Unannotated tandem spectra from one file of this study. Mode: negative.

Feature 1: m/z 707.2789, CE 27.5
Peak m/z = 577.2881 559.2769 517.2668 113.0237 101.0235 96.9592 89.0235 73.0284 71.0128 59.0127
RA = 13 13 20 17 18 10 13 18 28 100

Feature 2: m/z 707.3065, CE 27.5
Peak m/z = 429.2141 387.2033 233.0949 191.0558 101.0235 85.0285 78.9579 71.0127 59.0127
RA = 15 5 4 5 4 4 5 7 100

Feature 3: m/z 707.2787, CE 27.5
Peak m/z = 577.2880 559.2772 517.2667 113.0236 101.0235 96.9591 89.0234 73.0284 71.0127 59.0127
RA = 13 14 19 18 19 10 14 18 30 100

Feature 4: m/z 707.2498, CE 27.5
Peak m/z = 672.2763 671.2722 196.0696 195.0661 178.0223 177.0190 151.0759 133.0288
RA = 5 25 8 17 5 100 5 6

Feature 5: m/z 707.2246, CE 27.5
Peak m/z = 96.9591
RA = 100

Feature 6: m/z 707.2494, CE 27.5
Peak m/z = 671.2722 377.0647 341.0883 329.1768 297.0985 179.0347 136.0479 135.0445
RA = 16 4 6 4 4 14 4 100

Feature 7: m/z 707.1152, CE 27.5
Peak m/z = 96.9591
RA = 100

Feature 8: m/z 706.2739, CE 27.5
Peak m/z = 61.9872
RA = 100

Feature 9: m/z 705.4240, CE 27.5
Peak m/z = 319.2287 291.2337 278.2217 277.2179 209.1182 83.0492 71.0126 59.0127
RA = 14 24 5 73 45 8 5 100

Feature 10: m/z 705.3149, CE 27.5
Peak m/z = 357.1203 347.1873 331.1923 211.0613 195.0661 167.0345 151.0759 151.0396 125.0237 123.0444
RA = 6 13 8 6 100 34 24 15 8 9

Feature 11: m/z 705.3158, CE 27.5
Peak m/z = 332.1956 331.1922 191.0715 151.0395 136.0160 59.0126
RA = 6 44 5 100 16 7

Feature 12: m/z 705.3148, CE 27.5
Peak m/z = 705.3145 357.1199 347.1871 209.1183 196.0696 195.0661 151.0759 125.0237
RA = 5 7 9 4 5 100 25 5

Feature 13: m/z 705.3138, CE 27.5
Peak m/z = 705.3138 357.1198 347.1871 196.0694 195.0660 151.0759 125.0237 81.0335
RA = 9 5 6 6 100 28 6 4

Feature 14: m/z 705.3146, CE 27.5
Peak m/z = 349.2030 332.1956 331.1922 205.0868 191.0710 151.0395 121.0286 93.0335 91.0179 59.0126
RA = 6 12 100 8 11 52 7 6 6 20

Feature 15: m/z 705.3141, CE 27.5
Peak m/z = 331.1920 329.0885 211.0612 193.0504 168.0379 167.0345 151.0395 125.0237 123.0444 81.0335
RA = 17 8 15 12 4 100 5 12 27 4

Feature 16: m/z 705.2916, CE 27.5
Peak m/z = 234.0984 233.0951 191.0559 96.9687 78.9580
RA = 5 100 4 54 67

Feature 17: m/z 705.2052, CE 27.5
Peak m/z = 705.2045 531.1517 513.0988 357.0986 191.0558 173.0452 119.0495 93.0336 87.0077 85.0284
RA = 25 7 5 11 100 7 6 19 6 12

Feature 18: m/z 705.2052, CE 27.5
Peak m/z = 705.2053 513.0996 357.0989 339.0520 191.0559 173.0452 93.0336 87.0078 85.0285
RA = 29 9 5 7 100 7 16 5 11

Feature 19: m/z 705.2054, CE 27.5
Peak m/z = 705.2052 531.1519 357.0988 191.0559 173.0452 119.0495 111.0443 93.0336 87.0078 85.0285
RA = 67 8 14 100 14 7 6 32 9 8

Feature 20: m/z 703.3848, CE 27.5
Peak m/z = 676.8062 529.5706 485.3086 441.4928 277.2188 255.2350 152.9960 110.8997 78.9581 51.0044
RA = 36 33 41 35 48 67 39 29 100 29

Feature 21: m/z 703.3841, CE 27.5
Peak m/z = 415.0175 278.2209 277.2181 255.2341 207.1026 171.1022 163.1132 109.0654 78.9581 59.0126
RA = 5 12 100 8 42 9 12 25 17 11

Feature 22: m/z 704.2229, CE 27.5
Peak m/z = 558.1923 61.9872 59.0127
RA = 5 100 12

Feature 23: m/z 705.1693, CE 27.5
Peak m/z = 514.1085 513.1047 339.0516 191.0559 173.0452 161.0239 133.0289 93.0336 87.0077 85.0285
RA = 14 100 19 88 9 37 9 27 9 11

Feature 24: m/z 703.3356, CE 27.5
Peak m/z = 331.1921 210.0852 209.0819 194.0583 152.0109
RA = 11 6 100 16 20

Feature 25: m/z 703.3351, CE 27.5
Peak m/z = 357.1198 345.2077 209.0817 196.0694 195.0660 151.0759 125.0237 81.0334
RA = 5 17 6 5 100 27 5 4

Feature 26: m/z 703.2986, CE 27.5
Peak m/z = 703.2972 329.1760 211.0612 210.0529 195.0661 193.0504 165.0553 151.0759 141.0187 99.0078
RA = 56 20 100 31 61 30 28 22 78 34

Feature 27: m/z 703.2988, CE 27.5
Peak m/z = 347.1870 329.1765 205.0870 191.0711 151.0395 125.0237 123.0808 121.0288 91.0179 59.0126
RA = 27 77 10 10 100 26 14 11 9 27

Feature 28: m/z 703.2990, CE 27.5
Peak m/z = 703.2990 373.1147 329.1766 211.0612 193.0504 165.0553 150.0318 134.0367 123.0444 72.9920
RA = 47 38 24 100 35 18 13 30 12 21

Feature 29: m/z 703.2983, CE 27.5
Peak m/z = 703.2986 345.1714 196.0694 195.0661 151.0759 125.0237 111.0443 81.0335
RA = 8 7 5 100 28 9 4 4

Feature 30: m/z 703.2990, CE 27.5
Peak m/z = 329.1765 329.0898 211.0611 195.0661 193.0504 167.0345 151.0395 125.0237 123.0444 81.0335
RA = 21 6 15 6 12 100 4 13 29 5

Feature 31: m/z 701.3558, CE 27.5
Peak m/z = 701.3558 387.1670 313.1814 207.1026 163.1124 101.0235 89.0234 71.0127 61.9872 59.0127
RA = 61 100 17 11 17 11 13 15 14 68

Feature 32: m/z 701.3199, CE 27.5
Peak m/z = 329.1765 210.0851 209.0818 194.0582 152.0109
RA = 16 5 100 17 20

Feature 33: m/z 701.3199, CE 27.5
Peak m/z = 347.1871 329.1765 209.0819 194.0582 191.0711 179.0346 176.0475 161.0239 151.0395 123.0808
RA = 16 32 100 48 10 52 18 32 8 6

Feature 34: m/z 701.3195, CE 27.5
Peak m/z = 347.1872 330.1796 329.1765 205.0867 191.0710 150.0637 149.0602 123.0808 107.0494 59.0127
RA = 9 4 47 6 6 4 100 9 25 15

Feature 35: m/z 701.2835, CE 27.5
Peak m/z = 701.2828 481.1724 209.0455 195.0661 181.0503 151.0758 139.0030 137.0604 125.0235 111.0080
RA = 80 14 98 100 91 21 18 12 20 14

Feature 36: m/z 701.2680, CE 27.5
Peak m/z = 311.1148 269.1035 223.0437 161.0454 113.0235 101.0236 85.0284 71.0127 59.0127
RA = 8 13 5 4 4 7 5 9 100

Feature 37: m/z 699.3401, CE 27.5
Peak m/z = 331.1923 314.1853 313.1818 205.0869 191.0714 189.1283 163.0760 148.0525 59.0127
RA = 8 12 100 12 4 17 12 21 78

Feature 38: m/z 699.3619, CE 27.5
Peak m/z = 699.3615 485.2054 267.0727 249.0622 213.1496 113.0237 85.0285 75.0076 71.0127 59.0126
RA = 100 18 77 20 77 41 29 19 31 24

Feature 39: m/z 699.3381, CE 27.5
Peak m/z = 234.0984 233.0951 96.9687 78.9579
RA = 6 100 51 62

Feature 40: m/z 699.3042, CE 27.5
Peak m/z = 313.1816 223.0612 208.0376 205.0871 193.0139 189.1283 164.0475 163.0396 152.0109 149.0238
RA = 50 100 43 7 21 10 17 7 10 23

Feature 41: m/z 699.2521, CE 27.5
Peak m/z = 610.2614 609.2563 179.0347 161.0239 135.0445 133.0288 88.9870 60.9919
RA = 6 35 7 35 11 10 100 18

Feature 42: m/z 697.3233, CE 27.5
Peak m/z = 234.0983 233.0951 96.9687 78.9580
RA = 6 100 48 63

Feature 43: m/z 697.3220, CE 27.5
Peak m/z = 234.0983 233.0950 96.9687 78.9579
RA = 5 100 54 68

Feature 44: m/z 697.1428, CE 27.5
Peak m/z = 654.1565 653.1528 492.1241 491.1208 365.0884 179.0347 161.0239 135.0445 134.0371 133.0289
RA = 6 34 5 40 5 38 100 74 10 38

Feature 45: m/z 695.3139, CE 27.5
Peak m/z = 695.3134 78.9580 59.0126
RA = 40 9 100

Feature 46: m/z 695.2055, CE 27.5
Peak m/z = 353.0883 191.0558 85.0284
RA = 18 100 6

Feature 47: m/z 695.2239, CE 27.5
Peak m/z = 96.9591
RA = 100

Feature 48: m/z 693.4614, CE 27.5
Peak m/z = 277.2179 197.1181 59.0127
RA = 9 4 100

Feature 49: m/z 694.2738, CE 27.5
Peak m/z = 632.2812 631.2770 137.0237 96.9592 61.9872
RA = 6 33 100 7 15

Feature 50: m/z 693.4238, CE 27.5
Peak m/z = 634.4056 633.4022 59.0127
RA = 18 100 7

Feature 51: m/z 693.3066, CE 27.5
Peak m/z = 693.3040 397.1357 331.1925 299.0191 295.2283 191.0559 161.0234 78.9579 71.0125 59.0126
RA = 100 18 33 17 80 38 19 28 20 40

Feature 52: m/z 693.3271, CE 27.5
Peak m/z = 373.2243 233.0950 161.0451 113.0236 101.0235 83.0128 78.9580 73.0284 71.0127 59.0127
RA = 4 4 7 8 18 5 6 15 15 100

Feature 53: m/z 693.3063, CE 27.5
Peak m/z = 693.3062 349.2035 331.1913 299.0213 191.0560 161.0240 135.0443 133.0286 78.9578 59.0126
RA = 100 4 17 4 11 4 5 5 6 4

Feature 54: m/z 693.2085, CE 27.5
Peak m/z = 96.9592
RA = 100

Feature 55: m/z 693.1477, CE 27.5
Peak m/z = 339.0515 295.0617 267.0666 229.0143 191.0558 179.0346 147.0445 135.0444 109.0286 59.0126
RA = 100 23 16 33 30 12 15 19 17 17

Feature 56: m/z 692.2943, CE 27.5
Peak m/z = 331.1923 138.0191 108.0208
RA = 8 100 11

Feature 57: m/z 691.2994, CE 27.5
Peak m/z = 691.2984 331.1923 198.0489 197.0454 182.0218 166.9982 153.0552 138.0317 135.0445 123.0080
RA = 5 29 5 100 59 19 5 11 33 18

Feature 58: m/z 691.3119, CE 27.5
Peak m/z = 161.0451 149.0450 113.0236 101.0235 89.0235 83.0128 78.9579 73.0284 71.0127 59.0127
RA = 16 10 15 49 8 18 8 58 40 100

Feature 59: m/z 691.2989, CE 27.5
Peak m/z = 629.2979 331.1918 297.0986 191.0561 136.0478 135.0445 109.0286 96.9592 59.0127
RA = 13 5 12 4 4 100 6 5 4

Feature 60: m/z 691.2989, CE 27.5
Peak m/z = 629.2979 331.1918 297.0986 191.0561 136.0478 135.0445 109.0286 96.9592 59.0127
RA = 13 5 12 4 4 100 6 5 4

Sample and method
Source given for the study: Solidago canadensis
Instrument: Q Exactive
Data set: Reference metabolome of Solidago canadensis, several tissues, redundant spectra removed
